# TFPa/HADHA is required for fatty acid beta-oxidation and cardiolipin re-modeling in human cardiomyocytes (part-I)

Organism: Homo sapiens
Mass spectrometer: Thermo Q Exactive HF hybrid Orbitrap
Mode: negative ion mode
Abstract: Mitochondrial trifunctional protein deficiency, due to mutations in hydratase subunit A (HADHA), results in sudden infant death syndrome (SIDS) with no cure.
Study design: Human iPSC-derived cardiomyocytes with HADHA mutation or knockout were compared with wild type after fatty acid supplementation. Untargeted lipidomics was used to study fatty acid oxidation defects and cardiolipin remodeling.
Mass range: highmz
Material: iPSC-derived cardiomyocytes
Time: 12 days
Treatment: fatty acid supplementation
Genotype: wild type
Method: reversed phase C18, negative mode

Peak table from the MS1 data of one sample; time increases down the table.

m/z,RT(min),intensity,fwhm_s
1639.9913,9.09,2.2e4,1
1589.9425,9.09,1.8e4,4
1472.9641,9.09,5.0e4,8
1607.9725,9.09,2.0e4,5
1532.9824,9.10,6.4e4,6
1481.9207,9.10,2.6e4,4
1510.9376,9.10,3.3e4,6
1507.9377,9.10,6.3e4,6
1272.8833,9.10,2.2e4,5
1512.9691,9.11,3.2e4,5
1521.0614,9.11,3.0e4,8
1555.9524,9.11,2.8e4,8
1614.9963,9.11,2.6e4,6
1491.9531,9.11,2.5e4,6
1531.9674,9.11,5.6e4,5
1592.9101,9.11,2.7e4,5
1574.9667,9.11,1.8e4,6
1581.9863,9.12,3.7e4,8
1439.0191,9.12,3.2e4,8
1638.9423,9.12,1.7e4,6
1591.9176,9.13,2.6e4,7
1573.9647,9.13,2.1e4,6
1593.9120,9.13,2.8e4,6
1453.7966,9.13,1.9e4,4
1556.9449,9.14,2.2e4,6
1533.9543,9.14,1.2e5,7
1497.9750,9.14,6.8e4,6
1620.9296,9.14,3.0e4,8
1633.9847,9.14,2.8e4,6
1454.2295,9.14,2.2e4,4
1662.0004,9.14,2.0e4,6
1562.9729,9.15,7.4e4,7
1538.9882,9.15,5.5e4,6
1543.9766,9.15,5.4e4,6
1640.0091,9.15,5.0e4,6
1580.9822,9.15,5.0e4,7
1551.9890,9.15,4.9e4,6
1615.9596,9.15,4.1e4,6
1625.9832,9.15,3.3e4,7
1492.9580,9.15,2.8e4,6
1646.9547,9.15,2.4e4,6
1454.8020,9.15,2.2e4,6
1682.9824,9.15,1.8e4,3
1519.9771,9.15,1.7e4,9
1576.9311,9.15,1.7e4,4
1603.9383,9.16,1.7e4,2
1599.9734,9.16,2.6e4,8
1608.0006,9.16,2.1e4,7
1480.8114,9.17,1.7e4,5
1688.0031,9.17,1.7e4,5
1584.0164,9.17,1.3e5,5
1579.9848,9.17,5.7e4,8
1523.9910,9.17,5.5e4,6
1666.0216,9.17,4.9e4,3
1578.0028,9.17,4.8e4,5
1565.0038,9.17,4.5e4,6
1569.9989,9.17,4.2e4,6
1563.9803,9.17,4.2e4,7
1619.9326,9.17,4.1e4,6
1642.9801,9.17,3.9e4,6
1517.9682,9.17,3.9e4,8
1626.9882,9.17,3.2e4,6
1644.9527,9.17,3.1e4,7
1652.0019,9.17,2.9e4,5
1606.9999,9.17,2.6e4,6
1668.9948,9.17,2.5e4,6
1660.0059,9.17,2.5e4,4
1608.9919,9.17,2.4e4,6
1540.9967,9.17,2.3e4,6
1600.9811,9.17,2.2e4,8
1647.9579,9.17,2.0e4,7
1572.0067,9.17,2.0e4,5
1637.9584,9.17,2.0e4,6
1707.9954,9.17,1.7e4,7
1669.9972,9.18,2.0e4,7
1612.0205,9.18,1.8e4,2
1606.0028,9.19,2.7e4,6
1298.9011,9.19,4.7e4,11
1571.0020,9.19,3.8e4,6
1589.9978,9.20,2.1e4,7
1611.0376,9.21,3.7e4,5
1613.0115,9.22,3.3e4,5
1293.9602,9.22,2.3e4,5
1266.9410,9.22,2.2e4,4
1610.0353,9.22,4.0e4,5
1612.0356,9.22,2.3e4,4
1591.0200,9.22,1.7e4,6
1222.9143,9.23,3.2e4,6
1292.9582,9.23,2.5e4,4
1294.9587,9.23,1.8e4,5
1465.0330,9.25,1.9e4,8
1442.0145,9.26,2.6e4,6
1532.0606,9.26,2.4e4,14
1463.0247,9.27,3.9e4,5
1684.3959,9.27,1.8e4,3
1709.4149,9.27,1.8e4,3
1694.4248,9.27,1.8e4,3
1692.4264,9.27,1.7e4,3
1693.4250,9.27,2.3e4,3
1488.0362,9.31,1.7e4,11
